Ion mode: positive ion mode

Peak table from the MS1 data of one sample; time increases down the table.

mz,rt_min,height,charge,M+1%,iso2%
581.567,16.14,5.7e1,-,-,-
702.688,16.14,4.2e1,-,-,-
694.704,16.14,2.7e1,-,-,-
687.644,16.14,2.5e1,-,-,-
660.633,16.15,7.8e1,-,-,-
574.525,16.15,6.9e1,-,-,-
593.569,16.15,6.3e1,-,-,-
184.984,16.15,4.4e1,-,-,-
407.334,16.15,2.5e1,-,-,-
500.513,16.15,2.3e1,-,-,-
634.878,16.15,1.8e1,-,-,-
540.540,16.16,7.7e1,-,-,-
672.623,16.16,4.7e1,-,-,-
659.627,16.16,3.7e1,-,-,-
182.964,16.16,2.7e1,-,-,-
655.585,16.16,2.5e1,-,-,-
727.701,16.16,1.5e1,-,-,-
664.657,16.17,6.3e1,-,-,-
551.525,16.17,4.9e1,-,-,-
744.743,16.17,1.8e1,-,-,-
567.559,16.18,6.9e1,-,-,-
614.563,16.18,6.3e1,-,-,-
539.525,16.18,5.0e1,-,-,-
577.550,16.18,4.9e1,-,-,-
600.539,16.18,4.7e1,-,-,-
508.481,16.18,4.5e1,-,-,-
675.654,16.18,2.9e1,-,-,-
657.610,16.18,2.6e1,-,-,-
811.469,16.18,1.5e1,-,-,-
355.266,16.18,1.5e1,-,-,-
157.082,16.19,7.1e1,-,-,-
522.485,16.19,6.8e1,-,-,-
720.727,16.19,2.2e1,-,-,-
713.674,16.19,1.6e1,-,-,-
560.511,16.19,6.1e1,-,-,-
496.481,16.19,5.6e1,-,-,-
338.337,16.19,5.2e1,-,-,-
546.495,16.19,5.2e1,-,-,-
494.471,16.19,3.9e1,-,-,-
700.659,16.19,3.7e1,-,-,-
643.580,16.19,3.4e1,-,-,-
397.285,16.19,2.6e1,-,-,-
464.411,16.19,2.0e1,-,-,-
726.675,16.19,2.0e1,-,-,-
341.260,16.19,1.8e1,-,-,-
186.143,16.19,1.5e1,-,-,-
310.304,16.20,5.9e1,-,-,-
690.670,16.20,4.6e1,-,-,-
466.418,16.20,2.4e1,-,-,-
623.623,16.21,5.2e1,-,-,-
549.509,16.21,4.3e1,-,-,-
637.632,16.21,3.9e1,-,-,-
647.619,16.21,3.9e1,-,-,-
671.616,16.21,3.0e1,-,-,-
103.954,16.21,2.9e1,-,-,-
535.495,16.21,2.9e1,-,-,-
441.313,16.21,2.5e1,-,-,-
579.554,16.22,6.7e1,-,-,-
630.580,16.22,6.1e1,1,59,-
556.563,16.22,4.9e1,-,-,-
587.520,16.22,3.9e1,-,-,-
600.415,16.23,4.7e1,-,-,-
494.464,16.23,4.1e1,-,-,-
654.595,16.23,3.6e1,-,-,-
547.496,16.23,2.6e1,-,-,-
689.660,16.23,2.4e1,-,-,-
313.236,16.23,2.3e1,-,-,-
521.478,16.23,2.3e1,-,-,-
357.256,16.23,1.9e1,-,-,-
742.706,16.23,1.8e1,-,-,-
568.412,16.24,7.7e1,-,-,-
664.651,16.24,6.0e1,-,-,-
652.653,16.24,6.0e1,-,-,-
607.581,16.24,5.4e1,-,-,-
642.588,16.24,5.4e1,-,-,-
603.545,16.24,4.8e1,-,-,-
575.531,16.24,3.3e1,-,-,-
516.456,16.24,1.6e1,-,-,-
605.894,16.24,1.5e1,-,-,-
638.645,16.24,6.7e1,1,65,-
602.419,16.24,4.1e1,-,-,-
470.467,16.24,2.1e1,-,-,-
717.695,16.24,2.0e1,-,-,-
618.420,16.24,1.7e1,-,-,-
472.472,16.24,1.6e1,-,-,-
498.497,16.25,4.3e1,-,-,-
645.602,16.25,4.1e1,-,-,-
482.471,16.25,3.9e1,-,-,-
572.517,16.25,3.9e1,-,-,-
728.713,16.25,2.0e1,-,-,-
110.015,16.25,1.8e1,-,-,-
595.589,16.26,6.7e1,-,-,-
570.577,16.26,4.2e1,-,-,-
583.586,16.26,4.1e1,-,-,-
679.674,16.26,4.0e1,-,-,-
523.485,16.26,3.1e1,-,-,-
143.067,16.26,2.6e1,-,-,-
498.903,16.26,2.4e1,-,-,-
469.923,16.26,1.6e1,-,-,-
505.444,16.26,1.3e1,-,-,-
575.518,16.27,4.4e1,-,-,-
265.963,16.27,4.2e1,-,-,-
559.497,16.27,3.0e1,-,-,-
495.459,16.27,1.5e1,-,-,-
602.549,16.28,7.4e1,-,-,-
665.657,16.28,4.3e1,-,-,-
670.613,16.28,4.3e1,-,-,-
600.554,16.28,4.2e1,-,-,-
692.697,16.28,4.1e1,-,-,-
647.606,16.28,3.4e1,-,-,-
718.708,16.28,3.2e1,-,-,-
684.646,16.28,2.9e1,-,-,-
129.985,16.28,2.3e1,-,-,-
699.629,16.28,1.8e1,-,-,-
429.310,16.28,1.4e1,-,-,-
136.019,16.28,1.3e1,-,-,-
630.589,16.29,7.7e1,-,-,-
664.666,16.29,6.3e1,-,-,-
522.493,16.29,6.1e1,-,-,-
628.574,16.29,4.9e1,-,-,-
658.610,16.29,4.6e1,-,-,-
635.621,16.29,4.5e1,-,-,-
484.485,16.29,3.6e1,-,-,-
443.336,16.29,1.9e1,-,-,-
483.461,16.29,1.3e1,-,-,-
662.645,16.30,7.5e1,-,-,-
692.680,16.30,5.1e1,-,-,-
615.556,16.30,4.1e1,-,-,-
561.511,16.30,4.1e1,-,-,-
651.660,16.30,3.8e1,-,-,-
673.622,16.30,3.3e1,-,-,-
657.596,16.30,2.8e1,-,-,-
140.995,16.30,2.1e1,-,-,-
548.513,16.30,6.5e1,-,-,-
362.924,16.30,3.0e1,-,-,-
498.893,16.30,2.3e1,-,-,-
748.741,16.30,1.7e1,-,-,-
534.494,16.31,6.3e1,-,-,-
621.605,16.31,5.7e1,-,-,-
496.478,16.31,4.5e1,-,-,-
146.982,16.31,3.7e1,-,-,-
813.503,16.31,2.8e1,-,-,-
732.717,16.31,2.5e1,-,-,-
545.465,16.31,2.0e1,-,-,-
492.453,16.31,1.9e1,-,-,-
575.398,16.31,1.8e1,-,-,-
476.399,16.31,1.5e1,-,-,-
588.537,16.32,6.6e1,-,-,-
526.529,16.32,5.6e1,1,44,-
652.669,16.32,5.6e1,-,-,-
642.594,16.32,4.5e1,-,-,-
525.513,16.32,3.9e1,-,-,-
701.649,16.32,2.6e1,-,-,-
609.606,16.33,5.5e1,-,-,-
482.463,16.33,3.8e1,-,-,-
684.634,16.33,3.5e1,-,-,-
597.612,16.33,3.5e1,-,-,-
139.984,16.33,3.5e1,-,-,-
734.751,16.33,2.5e1,-,-,-
728.681,16.33,2.4e1,-,-,-
140.990,16.33,2.0e1,-,-,-
610.614,16.34,7.5e1,-,-,-
607.593,16.34,6.2e1,-,-,-
606.278,16.34,6.0e1,-,-,-
510.492,16.34,5.9e1,1,41,-
589.541,16.34,5.3e1,-,-,-
629.268,16.34,5.0e1,-,-,-
633.610,16.34,4.9e1,-,-,-
600.536,16.34,4.6e1,-,-,-
704.695,16.34,4.3e1,-,-,-
362.917,16.34,3.9e1,-,-,-
326.874,16.34,1.5e1,-,-,-
838.834,16.34,1.4e1,-,-,-
664.658,16.35,6.3e1,-,-,-
512.510,16.35,5.9e1,-,-,-
567.554,16.35,5.2e1,-,-,-
520.483,16.35,4.6e1,-,-,-
631.593,16.35,3.9e1,-,-,-
572.512,16.35,3.8e1,-,-,-
566.877,16.35,2.7e1,-,-,-
558.497,16.35,2.9e1,-,-,-
691.669,16.35,2.5e1,-,-,-
726.687,16.35,2.3e1,-,-,-
456.457,16.35,1.4e1,-,-,-
603.554,16.36,5.2e1,-,-,-
563.524,16.36,4.8e1,-,-,-
520.478,16.36,4.7e1,-,-,-
637.629,16.36,4.4e1,-,-,-
599.518,16.36,3.3e1,-,-,-
184.982,16.36,2.7e1,-,-,-
641.582,16.36,2.3e1,-,-,-
483.473,16.36,1.7e1,-,-,-
614.553,16.37,5.8e1,-,-,-
702.676,16.37,3.9e1,-,-,-
535.491,16.37,3.5e1,-,-,-
157.080,16.38,6.0e1,-,-,-
549.511,16.38,3.8e1,-,-,-
498.901,16.38,2.6e1,-,-,-
638.640,16.39,7.0e1,-,-,-
560.515,16.39,5.3e1,-,-,-
